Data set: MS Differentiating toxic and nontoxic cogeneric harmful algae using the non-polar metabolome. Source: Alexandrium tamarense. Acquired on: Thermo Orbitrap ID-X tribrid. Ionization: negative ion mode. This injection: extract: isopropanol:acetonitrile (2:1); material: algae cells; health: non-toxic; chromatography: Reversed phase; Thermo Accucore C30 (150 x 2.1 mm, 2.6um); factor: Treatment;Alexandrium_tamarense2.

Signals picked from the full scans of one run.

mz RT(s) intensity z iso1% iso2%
415.270 80 3.9e5 - - -
467.302 80 2.8e5 - - -
369.264 81 9.1e5 - - -
323.223 81 4.9e5 1 23 -
411.275 81 4.0e5 - - -
554.333 81 3.0e5 1 35 -
485.313 81 2.8e5 - - -
553.340 81 1.8e5 - - -
455.302 82 4.4e5 1 33 -
511.329 82 3.0e5 - - -
497.313 82 2.8e5 - - -
481.318 82 2.7e5 - - -
387.275 82 2.2e5 1 36 -
527.324 82 2.2e5 - - -
541.340 82 2.1e5 - - -
543.282 82 2.0e5 1 33 -
269.213 82 1.8e5 - - -
583.348 82 1.5e5 - - -
215.165 82 1.5e5 - - -
597.364 82 1.4e5 - - -
536.345 82 5.7e5 1 21 -
343.249 82 4.7e5 1 25 -
529.339 82 1.8e5 - - -
400.279 82 1.6e5 - - -
329.270 83 1.5e5 - - -
507.338 84 3.5e5 - - -
326.187 84 2.7e5 - - -
547.251 84 2.7e5 - - -
370.268 84 2.6e5 - - -
623.268 84 8.2e5 - - -
669.258 84 5.7e5 1 32 -
395.280 84 5.2e5 - - -
463.271 84 3.9e5 1 27 -
833.403 84 3.4e5 1 47 -
461.276 84 1.6e5 - - -
293.213 85 5.1e5 1 19 -
509.277 85 4.1e5 - - -
401.291 85 2.2e5 - - -
572.271 85 1.8e5 1 32 -
1127.724 85 1.8e5 1 66 -
391.216 85 1.7e5 - - -
277.145 86 4.1e5 - - -
624.271 86 3.1e5 - - -
337.238 86 3.0e5 1 30 -
1065.565 86 1.5e5 1 67 -
477.323 86 1.4e5 - - -
821.452 86 2.6e5 1 50 -
529.259 86 1.9e5 - - -
835.467 86 1.5e5 1 54 -
427.307 87 6.3e5 1 28 -
469.237 87 1.4e5 - - -
558.328 87 3.0e5 1 42 -
365.269 87 2.9e5 - - -
291.197 87 2.8e5 1 33 -
635.214 88 1.6e5 - - -
200.859 88 1.5e5 - - -
321.174 89 8.7e5 1 17 -
645.343 89 2.6e5 1 55 -
357.264 89 2.2e5 - - -
548.273 89 2.2e5 - - -
508.314 89 1.6e5 - - -
671.274 90 4.7e5 - - -
612.953 90 4.6e5 - - -
549.266 90 2.2e5 1 35 -
229.181 90 1.7e5 - - -
309.174 91 5.6e5 - - -
574.286 91 1.5e5 - - -
721.365 91 2.7e5 - - -
275.202 91 1.6e5 - - -
547.269 92 7.7e5 - - -
823.468 92 3.3e5 1 54 -
451.307 92 1.8e5 - - -
409.296 92 7.1e5 1 27 -
422.255 92 4.1e5 1 27 -
672.277 92 2.1e5 - - -
772.504 92 1.5e5 1 61 -
447.316 92 1.4e5 - - -
384.284 93 6.2e5 - - -
511.292 93 4.9e5 - - -
556.349 93 3.2e5 1 51 -
671.349 93 2.9e5 1 32 -
536.233 93 1.8e5 - - -
376.249 93 1.5e5 - - -
1018.633 94 4.7e5 1 63 19
490.243 94 3.4e5 1 21 -
496.306 94 1.7e5 - - -
542.747 94 1.9e5 - - -
540.749 94 1.5e5 - - -
446.313 95 5.1e5 - - -
967.669 95 3.3e5 1 52 -
481.258 95 2.3e5 1 30 -
574.320 95 2.0e5 1 37 -
497.274 95 2.1e5 - - -
343.227 96 8.6e5 1 21 -
463.217 96 7.2e5 1 28 -
353.200 97 3.5e5 - - -
341.212 97 2.3e5 1 25 -
291.008 99 1.6e5 - - -
249.150 100 1.9e5 - - -
263.166 101 2.4e5 - - -
497.313 101 1.8e5 - - -
425.291 102 5.2e5 - - -
435.312 102 5.0e5 1 23 -
397.227 102 2.2e5 - - -
771.381 102 1.7e5 1 70 -
525.306 102 1.6e5 - - -
299.259 102 1.5e5 - - -
674.352 102 6.8e5 1 39 -
455.338 102 6.3e5 1 28 -
371.280 102 5.9e5 1 25 -
788.975 102 3.3e5 - - -
357.301 102 2.1e5 - - -
596.336 103 5.5e5 1 43 29
539.360 103 3.8e5 - - -
365.248 103 3.5e5 1 33 -
736.323 103 1.4e5 - - -
546.345 104 7.4e5 1 33 -
886.551 104 5.7e5 1 62 15
457.318 104 4.8e5 - - -
1144.680 104 4.1e5 1 60 21
393.228 104 1.8e5 - - -
720.344 104 1.8e5 - - -
521.349 104 1.7e5 - - -
1235.719 104 1.6e5 1 67 -
501.344 104 1.4e5 - - -
327.254 104 8.1e5 1 23 -
365.269 104 6.8e5 1 34 -
439.307 104 5.0e5 1 34 -
513.344 104 3.6e5 - - -
465.323 104 3.0e5 1 35 -
651.300 104 2.7e5 - - -
424.315 104 2.1e5 - - -
611.379 104 1.9e5 - - -
515.360 104 1.7e5 - - -
277.145 104 1.5e5 - - -
565.374 104 1.4e5 - - -
276.992 104 1.4e5 - - -
385.259 105 3.4e5 - - -
569.369 105 2.6e5 - - -
479.338 105 2.6e5 - - -
573.283 105 1.9e5 - - -
567.353 105 1.6e5 - - -
641.390 105 1.4e5 - - -
471.333 105 2.0e5 - - -
551.360 105 1.4e5 - - -
577.301 106 7.2e5 1 42 -
703.439 106 5.0e5 1 46 14
525.344 106 3.0e5 1 35 -
421.220 106 2.2e5 - - -
702.442 106 1.6e5 - - -
666.386 106 7.2e5 1 40 -
447.221 106 1.8e5 - - -
250.145 107 5.1e5 - - -
483.295 107 1.5e5 - - -
504.147 107 1.4e5 - - -
443.302 107 2.2e5 - - -
523.350 107 1.6e5 - - -
571.292 107 1.4e5 - - -
385.296 108 9.5e5 1 28 -
311.259 108 4.0e5 1 22 -
805.326 108 1.6e5 1 47 -
520.350 108 8.7e5 1 26 -
423.312 108 7.0e5 - - -
340.203 108 4.3e5 - - -
200.859 108 1.6e5 - - -
481.258 109 3.7e5 1 28 -
499.269 109 1.8e5 - - -
170.833 109 1.7e5 - - -
611.356 109 1.6e5 - - -
653.301 109 1.5e5 - - -
691.349 110 6.2e5 1 51 -
423.236 110 5.0e5 1 31 -
313.275 110 2.7e5 - - -
506.162 110 2.7e5 - - -
449.236 110 2.4e5 - - -
623.272 110 1.4e5 - - -
608.380 110 4.7e5 1 47 -
429.322 110 4.3e5 1 26 -
527.360 110 4.2e5 1 31 -
353.215 110 3.7e5 1 26 -
371.316 110 3.3e5 1 26 -
422.240 110 1.5e5 - - -
507.274 111 9.1e5 1 26 -
497.349 111 7.5e5 - - -
341.269 111 7.1e5 1 24 -
399.312 111 7.0e5 1 25 -
706.474 111 6.3e5 - - -
483.333 111 5.4e5 1 35 -
313.239 111 4.6e5 1 22 -
443.338 111 4.6e5 1 37 -
379.285 111 3.5e5 1 29 -
509.349 111 3.4e5 1 29 -
468.342 111 2.8e5 - - -
571.385 111 2.6e5 1 34 -
613.395 111 2.3e5 1 49 -
581.369 111 2.2e5 - - -
173.435 111 2.0e5 - - -
519.274 111 1.9e5 - - -
542.379 111 1.7e5 - - -
764.396 111 1.5e5 - - -
585.364 111 1.5e5 - - -
501.381 111 1.5e5 - - -
681.422 111 1.4e5 - - -
712.947 111 6.3e5 1 18 -
453.323 111 5.5e5 - - -
523.365 111 4.8e5 - - -
159.975 111 4.7e5 - - -
469.318 111 4.2e5 1 26 -
597.400 111 3.8e5 - - -
418.263 111 3.4e5 - - -
395.244 111 3.3e5 1 22 34
495.334 111 3.0e5 - - -
353.212 111 2.8e5 - - -
583.385 111 2.7e5 - - -
557.369 111 2.2e5 1 33 -
641.336 111 1.9e5 - - -
599.380 111 1.5e5 - - -
449.164 112 6.5e5 1 27 -
385.215 112 3.2e5 - - -
595.385 112 2.8e5 1 28 -
156.981 112 2.1e5 - - -
485.283 112 1.9e5 - - -
537.374 112 1.6e5 - - -
458.236 112 2.6e5 - - -
637.372 112 1.5e5 - - -
701.210 113 2.4e5 1 45 -
395.153 113 1.5e5 - - -
429.286 113 1.4e5 - - -
1023.732 113 5.3e5 1 79 16
823.543 113 5.1e5 - - -
257.213 113 4.0e5 - - -
687.176 113 3.2e5 1 41 -
1465.970 113 1.7e5 - - -
477.126 114 6.5e5 - - -
861.434 114 2.2e5 - - -
413.177 114 1.9e5 - - -
755.406 114 1.7e5 - - -
1175.549 114 1.4e5 - - -
869.548 115 5.7e5 1 54 -
491.194 115 3.0e5 - - -
461.268 115 2.7e5 - - -
537.184 115 2.1e5 - - -
629.225 115 1.8e5 - - -
717.407 115 1.8e5 - - -
337.205 116 9.5e5 1 19 -
307.195 116 6.9e5 1 14 -
824.546 116 2.3e5 - - -
525.254 116 1.9e5 - - -
299.099 116 1.7e5 - - -
264.161 116 2.4e5 - - -
737.172 116 2.0e5 1 63 -
581.300 116 1.9e5 - - -
381.247 116 1.5e5 - - -
536.345 117 8.4e5 1 31 -
373.111 117 7.2e5 - - -
483.274 117 5.9e5 1 24 -
897.372 117 5.5e5 1 60 16
672.185 117 4.0e5 - - -
716.895 117 2.5e5 - - -
341.212 117 8.7e5 1 26 -
1299.540 117 3.0e5 - - -
1158.551 118 3.9e5 1 96 44
457.354 118 2.3e5 - - -
417.211 118 1.9e5 - - -
539.321 118 1.9e5 - - -
559.327 118 1.4e5 - - -
828.567 118 3.6e5 1 44 -
762.553 118 2.4e5 - - -
229.196 118 1.6e5 - - -
173.435 119 2.0e5 - - -
393.301 119 1.7e5 - - -
526.335 120 2.9e5 - - -
699.380 120 2.5e5 1 44 -
544.290 120 1.6e5 - - -
449.328 120 1.5e5 - - -
602.352 120 7.2e5 - - -
369.243 120 4.2e5 1 29 -
1091.720 120 2.7e5 1 51 -
421.260 120 2.2e5 - - -
271.228 121 6.6e5 - - -
1654.089 121 4.3e5 1 88 85
429.286 121 3.8e5 - - -
759.501 121 2.6e5 1 50 -
716.393 121 2.4e5 - - -
430.296 121 2.2e5 - - -
1550.896 121 2.8e5 1 49 -
1551.397 121 2.0e5 - - -
1480.401 121 1.8e5 2 97 -
449.252 121 1.4e5 - - -
762.944 122 7.8e5 1 17 -
629.348 122 3.9e5 1 40 -
333.220 122 3.5e5 - - -
381.231 122 2.8e5 - - -
1305.711 122 2.8e5 1 92 -
641.463 122 2.6e5 - - -
512.300 122 2.0e5 - - -
543.391 122 2.0e5 - - -
1306.212 122 1.8e5 2 144 -
1795.076 122 1.7e5 1 165 -
1083.753 122 1.6e5 - - -
735.501 122 4.8e5 1 44 -
709.384 122 4.7e5 1 48 -
470.357 122 4.1e5 - - -
603.355 122 2.6e5 - - -
425.252 122 2.2e5 - - -
615.411 122 1.5e5 - - -
451.251 122 1.4e5 - - -
437.328 123 6.7e5 1 32 -
710.505 123 2.2e5 - - -
705.242 123 1.8e5 - - -
491.375 123 1.6e5 - - -
373.010 123 1.5e5 - - -
463.343 123 1.5e5 - - -
499.365 123 6.7e5 - - -
285.244 123 3.8e5 - - -
1172.567 123 2.8e5 1 69 -
498.353 123 2.6e5 - - -
556.393 123 2.2e5 - - -
397.260 123 2.2e5 - - -
386.197 123 2.0e5 - - -
580.339 123 1.9e5 - - -
677.463 123 1.4e5 - - -
522.389 123 1.4e5 - - -
615.332 124 1.9e5 - - -
428.302 124 1.7e5 - - -
1565.963 124 1.5e5 - - -
391.001 124 1.4e5 - - -
467.338 125 8.3e5 - - -
560.380 125 7.8e5 1 42 -
789.331 125 3.8e5 - - -
451.180 125 3.6e5 - - -
407.317 125 8.6e5 1 30 -
425.258 125 7.4e5 1 23 -
383.328 125 5.1e5 1 23 -
661.486 125 4.6e5 - - -
562.359 125 4.2e5 - - -
275.202 125 3.7e5 - - -
790.334 125 3.2e5 - - -
341.306 125 2.8e5 - - -
1313.557 125 2.4e5 1 95 -
756.490 125 2.2e5 - - -
667.322 125 2.0e5 - - -
568.393 125 2.0e5 - - -
418.273 125 1.8e5 - - -
666.328 125 1.8e5 - - -
618.385 125 1.7e5 - - -
231.932 125 1.6e5 - - -
739.464 125 1.4e5 - - -
790.511 126 6.4e5 1 55 -
610.475 126 2.8e5 - - -
1269.531 126 2.6e5 1 97 -
419.295 126 2.2e5 - - -
613.341 126 2.0e5 - - -
670.418 126 1.8e5 - - -
475.320 126 1.8e5 - - -
671.437 126 1.7e5 - - -
469.285 126 6.2e5 1 25 -
699.195 126 6.0e5 1 51 -
513.311 126 4.9e5 - - -
497.259 126 3.0e5 - - -
489.336 126 2.9e5 - - -
410.236 126 2.1e5 - - -
375.236 126 2.0e5 - - -
379.285 126 2.0e5 - - -
159.975 127 7.4e5 - - -
391.252 127 6.5e5 - - -
377.237 127 6.4e5 - - -
489.278 127 4.8e5 - - -
368.289 127 3.8e5 - - -
531.319 127 3.1e5 - - -
641.427 127 3.0e5 - - -
500.368 127 2.6e5 - - -
557.336 127 2.5e5 - - -
585.400 127 2.4e5 - - -
627.411 127 2.3e5 - - -
523.259 127 2.0e5 - - -
669.422 127 2.0e5 - - -
779.532 127 1.9e5 - - -
643.442 127 1.4e5 - - -
427.307 127 7.0e5 1 26 -
987.515 127 5.9e5 1 62 -
639.447 127 5.7e5 1 49 -
567.390 127 5.5e5 - - -
611.416 127 5.2e5 1 42 -
739.500 127 3.5e5 - - -
599.416 127 3.2e5 - - -
707.347 127 3.2e5 - - -
727.500 127 3.1e5 1 47 -
456.378 127 3.0e5 - - -
579.390 127 3.0e5 1 44 -
653.427 127 2.8e5 - - -
875.560 127 2.8e5 - - -
325.184 127 2.7e5 - - -
713.485 127 2.5e5 - - -
639.411 127 2.3e5 - - -
741.480 127 2.2e5 - - -
439.286 127 2.1e5 - - -
781.511 127 2.1e5 - - -
695.437 127 1.9e5 - - -
651.411 127 1.4e5 - - -
